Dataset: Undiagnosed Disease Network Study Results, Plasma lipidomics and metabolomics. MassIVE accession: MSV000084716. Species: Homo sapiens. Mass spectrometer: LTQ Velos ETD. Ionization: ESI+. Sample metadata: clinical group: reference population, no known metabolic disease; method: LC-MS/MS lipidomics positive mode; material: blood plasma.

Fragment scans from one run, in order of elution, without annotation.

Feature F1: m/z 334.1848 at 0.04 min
97.1272/24 | 99.1053/21 | 101.1351/28 | 113.0336/22 | 115.0349/27 | 157.0636/19 | 169.0155/23 | 171.1672/22 | 316.3473/51 | 317.2395/100

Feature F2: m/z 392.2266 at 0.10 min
99.0401/25 | 111.1339/14 | 113.1185/31 | 115.0284/16 | 157.0077/29 | 171.0741/15 | 341.2253/13 | 357.2473/43 | 374.2646/51 | 375.1772/100

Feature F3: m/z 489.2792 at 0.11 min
359.2081/29 | 369.2619/17 | 401.2642/18 | 429.1407/26 | 431.1662/16 | 454.2726/22 | 470.6646/21 | 471.3094/90 | 472.2544/100 | 480.7665/75

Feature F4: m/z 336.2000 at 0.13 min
115.1466/11 | 123.1139/7 | 222.1918/8 | 248.3036/8 | 276.2414/6 | 290.2701/5 | 301.1683/8 | 318.2310/62 | 319.2176/29 | 336.1961/100

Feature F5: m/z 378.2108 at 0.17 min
97.0996/38 | 113.1131/35 | 115.1403/42 | 123.1204/37 | 141.1451/41 | 157.1800/57 | 248.2327/44 | 343.2768/38 | 360.2742/76 | 361.2810/100

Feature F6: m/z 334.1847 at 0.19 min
97.1180/29 | 101.1307/26 | 113.1220/28 | 115.1319/25 | 149.1445/20 | 157.0760/25 | 171.1717/25 | 299.0733/27 | 316.2364/43 | 317.1674/100

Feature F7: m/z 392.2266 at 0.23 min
99.0419/24 | 113.0563/28 | 149.0591/12 | 157.0535/29 | 262.1589/15 | 329.1060/15 | 341.1736/17 | 357.2393/31 | 374.2514/64 | 375.1472/100

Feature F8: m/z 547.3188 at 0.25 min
417.1769/68 | 449.0576/23 | 459.1520/20 | 487.2100/34 | 503.3315/23 | 511.2758/20 | 512.3013/43 | 528.7038/80 | 529.3987/100 | 530.2397/99

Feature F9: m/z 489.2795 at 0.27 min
283.0635/13 | 359.1319/24 | 401.3058/15 | 412.2693/15 | 429.2851/22 | 453.2896/14 | 454.3088/25 | 471.1279/100 | 472.1963/88 | 480.8705/91

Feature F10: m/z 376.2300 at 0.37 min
97.1123/12 | 99.0399/34 | 113.1405/9 | 141.1302/8 | 157.0607/50 | 169.0749/7 | 299.0193/7 | 341.1674/40 | 358.3293/19 | 359.1879/100

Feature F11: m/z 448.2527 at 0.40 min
99.0230/14 | 115.0526/15 | 123.0348/13 | 157.1737/12 | 169.0494/26 | 318.1679/34 | 371.1411/15 | 413.1314/29 | 430.2862/27 | 431.2055/100

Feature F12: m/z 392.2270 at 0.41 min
97.0883/18 | 99.0866/26 | 113.0434/28 | 115.0602/14 | 157.1300/27 | 329.2170/15 | 332.3159/12 | 357.1104/42 | 374.2448/47 | 375.2288/100

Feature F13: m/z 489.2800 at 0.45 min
283.1508/14 | 359.1937/16 | 412.3158/11 | 415.2966/14 | 429.1132/24 | 431.3516/12 | 454.3802/21 | 471.2348/100 | 472.3380/61 | 480.7908/77

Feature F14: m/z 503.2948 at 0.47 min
264.3132/25 | 371.3149/16 | 373.2291/28 | 415.2729/27 | 443.3212/19 | 445.3341/30 | 468.2771/30 | 484.5026/21 | 485.3809/69 | 486.2977/100

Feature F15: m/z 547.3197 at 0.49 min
417.2873/57 | 459.3549/24 | 487.1898/31 | 489.3665/43 | 501.3932/19 | 503.2299/24 | 512.3631/27 | 528.6227/32 | 529.4152/100 | 530.3296/68

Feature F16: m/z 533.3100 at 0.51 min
403.2145/38 | 445.2441/22 | 473.1577/29 | 475.2771/24 | 489.3450/27 | 498.2432/33 | 514.4412/18 | 515.3057/85 | 516.2833/89 | 524.8634/100

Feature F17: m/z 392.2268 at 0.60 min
97.0256/18 | 99.0774/27 | 112.9868/27 | 115.1163/16 | 123.1232/15 | 157.1408/28 | 329.1947/15 | 357.1033/34 | 374.2523/64 | 375.1396/100

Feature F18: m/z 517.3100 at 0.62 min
255.1335/14 | 327.2257/12 | 387.2487/25 | 419.1567/10 | 457.1582/21 | 459.1980/18 | 482.2943/12 | 499.3083/60 | 500.2540/46 | 517.3065/100

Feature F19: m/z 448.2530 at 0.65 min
99.0493/17 | 113.0775/14 | 115.0541/19 | 123.1475/16 | 169.1290/27 | 318.2139/31 | 371.2957/14 | 413.2284/33 | 430.3151/28 | 431.2535/100

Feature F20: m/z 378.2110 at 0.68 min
97.1167/50 | 99.0356/55 | 113.1351/48 | 115.0890/52 | 141.0084/31 | 157.0525/36 | 343.2547/31 | 360.2549/70 | 361.2354/100 | 378.2139/96

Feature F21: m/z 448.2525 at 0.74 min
96.9946/18 | 99.0461/17 | 109.0914/16 | 115.0241/21 | 157.0950/18 | 169.0667/29 | 318.1901/27 | 413.1942/34 | 430.2646/29 | 431.1672/100

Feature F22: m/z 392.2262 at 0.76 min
97.0549/21 | 99.0853/30 | 113.0974/26 | 123.1288/14 | 157.0685/28 | 262.1942/16 | 341.2118/13 | 357.2525/36 | 374.2697/61 | 375.1724/100

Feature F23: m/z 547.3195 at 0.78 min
417.2240/41 | 449.1154/19 | 459.2251/14 | 470.3492/13 | 487.3593/30 | 489.3264/19 | 503.2842/14 | 512.3478/31 | 529.1293/100 | 530.2795/61

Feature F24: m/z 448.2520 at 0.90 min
97.0535/13 | 99.0336/14 | 123.0535/15 | 141.0549/12 | 169.0459/24 | 318.1940/26 | 371.1623/13 | 413.2738/29 | 430.3929/27 | 431.3284/100

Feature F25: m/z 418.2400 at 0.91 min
97.1359/5 | 99.0596/9 | 123.1420/5 | 157.1162/6 | 169.1599/6 | 341.2462/10 | 373.2304/7 | 383.1527/26 | 400.1632/13 | 401.2005/100

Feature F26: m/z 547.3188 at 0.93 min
417.2742/53 | 449.1657/14 | 459.2673/16 | 487.2029/19 | 489.2661/26 | 503.3363/15 | 512.2888/36 | 528.7115/28 | 529.4700/100 | 530.3938/73

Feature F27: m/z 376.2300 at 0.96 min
97.0483/13 | 99.0615/30 | 113.0440/10 | 115.1168/7 | 157.0641/52 | 169.1458/8 | 246.1635/7 | 341.1591/33 | 358.2605/18 | 359.1230/100

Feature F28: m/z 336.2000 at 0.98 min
111.1312/11 | 123.0571/20 | 222.2595/12 | 276.2256/11 | 278.2310/14 | 285.2272/11 | 300.2653/19 | 301.0957/19 | 318.1811/100 | 319.1948/52

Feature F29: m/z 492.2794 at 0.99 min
113.0746/16 | 123.0760/19 | 157.1565/17 | 248.1427/9 | 319.2823/8 | 362.2222/41 | 432.3013/25 | 457.2031/35 | 474.2631/100 | 475.2443/71

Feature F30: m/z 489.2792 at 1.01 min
359.2768/15 | 401.2412/16 | 429.2954/21 | 431.3229/14 | 445.3317/18 | 453.3667/13 | 454.2930/19 | 471.3069/100 | 472.3437/66 | 480.8355/51

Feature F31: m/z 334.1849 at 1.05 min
101.1350/22 | 113.1158/36 | 115.0208/21 | 155.0809/15 | 169.1570/19 | 171.1530/25 | 215.1604/14 | 299.2425/28 | 316.1918/45 | 317.1534/100

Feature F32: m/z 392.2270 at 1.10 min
97.1100/19 | 99.0648/27 | 111.1478/13 | 113.0688/41 | 157.0526/31 | 329.1882/17 | 341.2242/12 | 357.2531/46 | 374.3146/64 | 375.2134/100

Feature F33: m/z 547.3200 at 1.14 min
417.2365/49 | 449.0596/21 | 459.2869/18 | 487.2812/34 | 489.2764/19 | 503.2874/19 | 512.3035/28 | 528.6499/33 | 529.3975/100 | 530.3785/64

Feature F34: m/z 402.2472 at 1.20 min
271.2175/18 | 283.2843/30 | 315.2500/14 | 329.0857/31 | 343.2951/25 | 345.1283/15 | 367.2806/16 | 384.7017/28 | 385.3108/100 | 386.2759/90

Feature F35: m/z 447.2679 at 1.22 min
97.0352/15 | 99.1208/14 | 109.0105/14 | 115.0620/17 | 123.0430/16 | 169.0473/23 | 318.1492/32 | 413.2125/30 | 430.3697/32 | 431.2519/100

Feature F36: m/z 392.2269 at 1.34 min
99.0800/24 | 113.0662/20 | 115.0550/21 | 125.0676/10 | 157.0634/25 | 262.1986/10 | 329.2993/13 | 357.2202/34 | 374.3773/66 | 375.1929/100

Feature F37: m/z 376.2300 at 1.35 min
97.1163/11 | 99.0196/37 | 111.0124/6 | 113.0840/10 | 115.0518/7 | 157.0127/50 | 299.2465/9 | 341.0896/39 | 358.3682/23 | 359.1733/100

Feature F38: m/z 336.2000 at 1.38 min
99.1291/9 | 101.1328/11 | 123.0623/13 | 222.1934/10 | 276.2302/10 | 290.3390/11 | 300.1481/19 | 301.2295/14 | 318.1998/100 | 319.2110/46

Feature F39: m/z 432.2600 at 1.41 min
99.0561/4 | 113.0523/6 | 123.0896/4 | 127.0856/4 | 156.9796/4 | 355.1423/4 | 381.2181/5 | 397.1683/17 | 414.4628/13 | 415.2829/100

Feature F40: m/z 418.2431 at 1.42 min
275.2712/10 | 321.0812/8 | 342.3391/11 | 359.2400/17 | 361.2469/12 | 373.3371/15 | 383.3621/14 | 384.2836/9 | 401.2556/100 | 402.2070/50

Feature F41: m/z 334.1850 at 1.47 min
99.0985/15 | 101.0727/32 | 113.1505/17 | 115.1152/20 | 157.1304/16 | 169.1451/29 | 171.1166/22 | 299.1650/17 | 316.2761/45 | 317.2269/100

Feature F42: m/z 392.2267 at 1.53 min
96.9994/17 | 99.1176/29 | 111.1067/14 | 113.0215/28 | 157.1575/24 | 356.3718/13 | 357.1574/34 | 374.2662/53 | 375.1502/100 | 392.2232/74

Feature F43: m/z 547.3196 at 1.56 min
417.2290/41 | 427.2589/17 | 449.0904/17 | 487.1965/32 | 489.3553/24 | 511.4054/16 | 512.3551/28 | 528.7530/34 | 529.4366/100 | 530.3461/71

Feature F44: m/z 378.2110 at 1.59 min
99.0366/70 | 101.1240/33 | 113.1136/54 | 115.0593/51 | 141.0436/31 | 157.0569/56 | 248.0652/38 | 343.1627/25 | 360.2726/75 | 361.2644/100

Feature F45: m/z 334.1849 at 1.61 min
99.1024/21 | 101.1145/23 | 113.1403/21 | 115.0633/24 | 157.1727/36 | 169.1555/29 | 171.0596/32 | 299.1773/21 | 316.1714/42 | 317.1996/100

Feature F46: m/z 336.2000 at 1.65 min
99.1145/12 | 115.0614/18 | 123.1421/11 | 222.2104/10 | 248.2042/12 | 276.1647/12 | 277.0306/9 | 301.2034/17 | 318.2275/100 | 319.1793/49

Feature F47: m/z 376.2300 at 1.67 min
97.0588/15 | 99.0208/41 | 113.0441/11 | 115.1056/8 | 157.0347/53 | 169.0595/7 | 341.1769/33 | 357.6670/8 | 359.1593/100 | 376.2250/24

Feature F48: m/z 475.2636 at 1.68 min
112.9927/6 | 122.9779/11 | 157.1569/7 | 346.2730/11 | 399.2298/10 | 413.0686/5 | 441.2018/18 | 457.5551/5 | 458.5119/19 | 459.2585/100

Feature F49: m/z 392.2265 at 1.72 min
97.0573/14 | 99.0217/19 | 113.1007/21 | 115.0957/13 | 157.1132/16 | 332.1887/11 | 357.1274/29 | 373.3192/12 | 374.2713/55 | 375.1537/100

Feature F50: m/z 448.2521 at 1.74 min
99.0581/15 | 113.0714/11 | 115.0107/18 | 123.1003/14 | 157.0937/15 | 169.0410/25 | 318.2173/28 | 413.1869/27 | 430.3262/24 | 431.2334/100

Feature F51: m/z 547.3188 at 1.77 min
417.2668/38 | 449.1021/19 | 459.1767/28 | 487.2904/28 | 489.2420/17 | 511.5299/17 | 512.3652/28 | 528.7360/33 | 529.4768/100 | 530.3325/71

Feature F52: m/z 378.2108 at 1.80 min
97.0947/43 | 111.1480/29 | 113.0385/56 | 115.1402/45 | 123.0853/34 | 141.1032/52 | 157.1114/46 | 248.1334/36 | 360.1727/96 | 361.2262/100

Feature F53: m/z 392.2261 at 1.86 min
97.0312/21 | 99.0529/26 | 111.1449/13 | 113.0806/21 | 141.0545/12 | 157.0899/18 | 329.2046/12 | 357.1625/38 | 374.2631/72 | 375.2432/100

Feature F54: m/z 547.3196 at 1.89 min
417.2923/73 | 449.1327/23 | 459.3475/22 | 471.2834/19 | 487.2451/51 | 489.3516/33 | 512.3304/35 | 528.6857/54 | 529.3878/100 | 530.2889/85

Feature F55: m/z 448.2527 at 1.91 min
97.0815/14 | 99.0944/18 | 115.1407/15 | 123.1152/13 | 157.0727/15 | 169.0875/31 | 318.2031/36 | 413.2562/24 | 430.3538/25 | 431.2398/100

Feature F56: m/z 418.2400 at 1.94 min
99.0130/9 | 123.0507/7 | 156.9875/9 | 341.0815/11 | 355.2921/6 | 358.2264/6 | 373.2146/6 | 383.1578/21 | 400.2184/25 | 401.1584/100

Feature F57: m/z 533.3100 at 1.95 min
403.2379/39 | 435.1721/19 | 445.2030/24 | 457.3709/18 | 473.2797/55 | 475.2917/22 | 498.3983/32 | 515.2842/100 | 516.2946/60 | 524.9493/82

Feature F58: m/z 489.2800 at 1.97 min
341.2567/16 | 359.0386/16 | 401.2606/19 | 429.2657/32 | 431.3594/24 | 453.6800/22 | 454.3530/19 | 471.3010/87 | 472.2646/94 | 480.8607/100

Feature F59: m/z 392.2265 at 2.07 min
97.0273/15 | 99.0112/28 | 113.0096/22 | 115.1219/16 | 123.1389/13 | 157.1260/25 | 357.2055/30 | 374.2260/59 | 375.1502/100 | 392.2301/75

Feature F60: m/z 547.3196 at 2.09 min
417.2016/48 | 449.1365/16 | 473.3528/17 | 487.2787/38 | 489.3637/37 | 511.4648/17 | 512.3604/35 | 528.8333/54 | 529.4659/100 | 530.3151/77

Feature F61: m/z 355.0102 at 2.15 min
209.2075/8 | 225.1097/9 | 267.1570/17 | 293.0670/25 | 295.0526/51 | 309.1155/70 | 311.0042/9 | 319.1313/11 | 336.3307/11 | 337.2080/100

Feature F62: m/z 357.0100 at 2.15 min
143.0813/2 | 247.0918/11 | 252.9971/2 | 267.0123/3 | 295.0079/1 | 296.9862/18 | 311.0019/16 | 313.0174/1 | 338.9976/1 | 357.0077/100

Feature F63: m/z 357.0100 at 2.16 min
113.0360/3 | 269.0889/3 | 295.0945/5 | 297.0033/14 | 311.0412/18 | 321.2435/3 | 338.2378/3 | 339.0904/26 | 340.1531/3 | 357.0115/100

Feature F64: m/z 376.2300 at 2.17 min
97.0719/11 | 99.0660/34 | 113.0800/10 | 115.1213/7 | 157.1158/50 | 331.0491/35 | 341.1830/37 | 358.3744/22 | 359.2077/100 | 376.2354/26

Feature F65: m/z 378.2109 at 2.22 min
97.1234/47 | 111.1193/43 | 113.0240/62 | 115.1373/62 | 123.0714/36 | 157.0184/74 | 248.1387/46 | 360.1535/100 | 361.1467/96 | 369.6699/51

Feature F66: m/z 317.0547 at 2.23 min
209.1308/5 | 257.1383/7 | 259.2480/7 | 271.0174/70 | 273.2137/7 | 275.1491/8 | 281.2631/6 | 289.1488/31 | 299.0530/100 | 300.0345/31

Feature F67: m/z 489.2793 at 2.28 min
269.1925/12 | 359.1546/18 | 401.2556/13 | 429.2928/16 | 431.1098/13 | 454.3209/17 | 470.4852/21 | 471.3424/100 | 472.2397/56 | 480.7848/64

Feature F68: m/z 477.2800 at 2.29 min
347.2422/8 | 415.4707/8 | 417.2668/16 | 419.2295/8 | 431.2415/9 | 441.2304/11 | 442.3047/9 | 458.4145/17 | 459.2935/100 | 460.2603/70

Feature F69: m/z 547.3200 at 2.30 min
417.2029/24 | 487.2752/13 | 489.2423/14 | 503.1902/14 | 512.2655/17 | 528.6696/19 | 529.3239/99 | 530.2351/85 | 538.6481/13 | 547.3273/100

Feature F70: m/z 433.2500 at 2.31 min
356.2404/5 | 370.2751/5 | 373.2126/8 | 375.3798/5 | 387.3442/6 | 389.2524/6 | 397.2210/8 | 398.1555/10 | 415.3195/70 | 416.2626/100

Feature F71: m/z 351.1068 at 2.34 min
123.1352/12 | 289.1972/5 | 291.1911/14 | 293.2662/23 | 305.2598/9 | 309.0729/5 | 315.0451/5 | 319.0721/5 | 333.2267/100 | 334.1938/6

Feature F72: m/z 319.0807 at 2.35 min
109.1362/15 | 157.0260/26 | 191.2258/13 | 243.1201/15 | 259.1875/14 | 261.2330/14 | 277.2277/14 | 291.3008/14 | 301.1807/100 | 302.1919/72

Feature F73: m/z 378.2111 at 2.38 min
97.0803/46 | 99.1275/83 | 111.1452/25 | 115.0761/41 | 123.0903/34 | 141.1448/31 | 157.0884/52 | 248.1593/36 | 360.2865/100 | 361.2871/89

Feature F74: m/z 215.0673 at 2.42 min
71.0481/6 | 83.0692/18 | 96.9947/11 | 101.0283/24 | 119.0186/100 | 137.0343/3 | 165.0177/12 | 183.0794/3 | 185.0723/2 | 197.0414/6

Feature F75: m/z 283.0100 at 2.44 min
89.0361/53 | 123.0601/6 | 133.0556/93 | 177.0862/100 | 195.1366/21 | 221.0825/12 | 237.1342/10 | 239.1420/16 | 247.1599/6 | 265.1588/53

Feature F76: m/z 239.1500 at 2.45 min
89.0914/28 | 133.0759/100 | 151.0765/10 | 177.0712/31 | 181.1166/3 | 193.1942/4 | 195.1188/9 | 203.0826/2 | 221.1040/22

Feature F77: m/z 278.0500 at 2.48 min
118.1224/29 | 164.1069/100 | 200.0391/50 | 246.0001/65 | 260.1620/67 | 261.0265/45

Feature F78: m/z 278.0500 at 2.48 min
123.0518/4 | 218.1342/6 | 220.1822/5 | 232.2079/6 | 242.3027/8 | 243.2253/6 | 246.0939/4 | 250.1734/6 | 260.1906/34 | 261.0490/100

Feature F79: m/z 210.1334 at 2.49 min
106.0978/48 | 118.0709/19 | 174.1890/2 | 191.1700/26 | 192.0985/100 | 193.0732/34

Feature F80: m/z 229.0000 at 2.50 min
116.9985/12 | 147.0181/32 | 165.0407/100 | 169.1690/2 | 198.9694/8 | 211.0630/9

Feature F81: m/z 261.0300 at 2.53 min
165.1302/3 | 183.0408/93 | 228.9630/100 | 243.1784/3

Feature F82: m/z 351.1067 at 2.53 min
123.0523/26 | 179.1293/24 | 181.1445/12 | 237.2596/39 | 251.2329/40 | 291.1019/54 | 293.1044/34 | 305.3511/27 | 315.0500/12 | 333.2809/100

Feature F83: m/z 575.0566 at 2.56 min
123.0416/10 | 137.0567/6 | 181.0835/9 | 195.0988/7 | 197.0772/7 | 255.1201/7 | 283.0100/99 | 296.2689/4 | 315.0359/100 | 575.0612/6

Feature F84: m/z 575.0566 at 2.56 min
255.1466/3 | 283.0128/100 | 313.0973/3 | 315.0222/100 | 385.3509/3 | 445.2275/6 | 487.3411/3 | 493.1325/4 | 515.3933/6 | 557.3561/5

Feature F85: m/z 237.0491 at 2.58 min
113.1373/5 | 119.0624/10 | 123.1158/8 | 175.1513/5 | 177.0845/11 | 179.1862/14 | 191.1117/11 | 201.1686/6 | 205.0006/40 | 219.0612/100

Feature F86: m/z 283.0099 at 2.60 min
89.1138/45 | 123.0409/11 | 133.0524/88 | 177.0700/100 | 195.0058/13 | 209.1343/15 | 221.2393/11 | 223.1197/11 | 247.1762/10 | 265.1428/62

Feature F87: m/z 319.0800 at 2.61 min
99.0438/20 | 129.9581/14 | 147.0023/49 | 205.0438/22 | 205.0830/51 | 219.1009/23 | 231.1351/24 | 259.0532/26 | 259.1139/100 | 275.1509/15

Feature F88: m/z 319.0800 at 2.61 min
147.0727/17 | 157.1855/16 | 159.0822/18 | 205.0797/33 | 237.0594/51 | 259.1416/93 | 261.1507/36 | 287.2415/16 | 301.2491/100 | 302.2060/49

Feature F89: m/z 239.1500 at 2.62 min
123.0323/3 | 133.0565/100 | 151.0963/10 | 177.0865/34 | 179.0619/3 | 181.1410/4 | 193.1417/4 | 195.1875/9 | 221.1385/24

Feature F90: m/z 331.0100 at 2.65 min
104.9919/10 | 132.9868/3 | 151.0518/3 | 237.0494/3 | 249.0579/3 | 253.1199/3 | 262.9812/3 | 271.0905/3 | 298.9851/2 | 331.0096/100

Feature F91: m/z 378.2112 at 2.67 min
99.0199/67 | 113.0859/46 | 115.1168/78 | 157.0797/56 | 248.0674/49 | 296.1114/48 | 318.2361/58 | 343.2234/42 | 360.2261/97 | 361.1802/100

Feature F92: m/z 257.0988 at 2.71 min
159.1521/41 | 161.1916/8 | 169.1502/9 | 175.0634/100 | 183.0798/7 | 197.1967/15 | 211.0688/18 | 213.1169/11 | 225.1200/12 | 239.1665/59

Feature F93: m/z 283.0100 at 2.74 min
89.0822/22 | 133.1006/51 | 177.1551/50 | 195.1972/38 | 208.9972/48 | 223.1125/23 | 225.1032/22 | 237.1494/15 | 239.2258/14 | 265.1042/100

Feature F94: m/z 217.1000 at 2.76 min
119.0741/9 | 133.1691/12 | 155.1738/27 | 157.1458/17 | 159.1542/12 | 161.1768/9 | 171.1452/10 | 173.0826/100 | 175.1252/10 | 199.2128/66

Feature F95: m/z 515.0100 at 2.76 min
104.9919/24 | 123.0413/3 | 128.9531/3 | 181.0830/2 | 186.9950/100 | 268.9156/8 | 268.9977/88 | 350.9185/3

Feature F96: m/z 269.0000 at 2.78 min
104.9919/100 | 181.0830/3 | 186.9116/8 | 186.9949/29

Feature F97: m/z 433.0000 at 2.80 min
104.9918/52 | 128.9532/4 | 133.0854/2 | 186.9949/100 | 268.9145/7 | 268.9975/19

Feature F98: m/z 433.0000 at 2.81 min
187.0839/2 | 269.0068/100 | 319.1628/3 | 345.2370/5 | 351.0200/18 | 373.2248/6 | 375.1855/3 | 414.3916/3 | 415.2996/20 | 416.2998/7

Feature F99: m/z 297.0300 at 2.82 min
123.0912/8 | 183.1312/9 | 193.0603/8 | 209.0846/47 | 237.1766/16 | 239.0979/12 | 251.1681/17 | 261.2510/10 | 279.1292/100 | 280.1454/28

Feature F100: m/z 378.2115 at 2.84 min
97.0640/86 | 99.0435/100 | 101.0592/79 | 113.0593/67 | 115.0750/62 | 123.0800/50 | 131.0700/49 | 139.0753/35 | 141.0911/81 | 313.2727/32
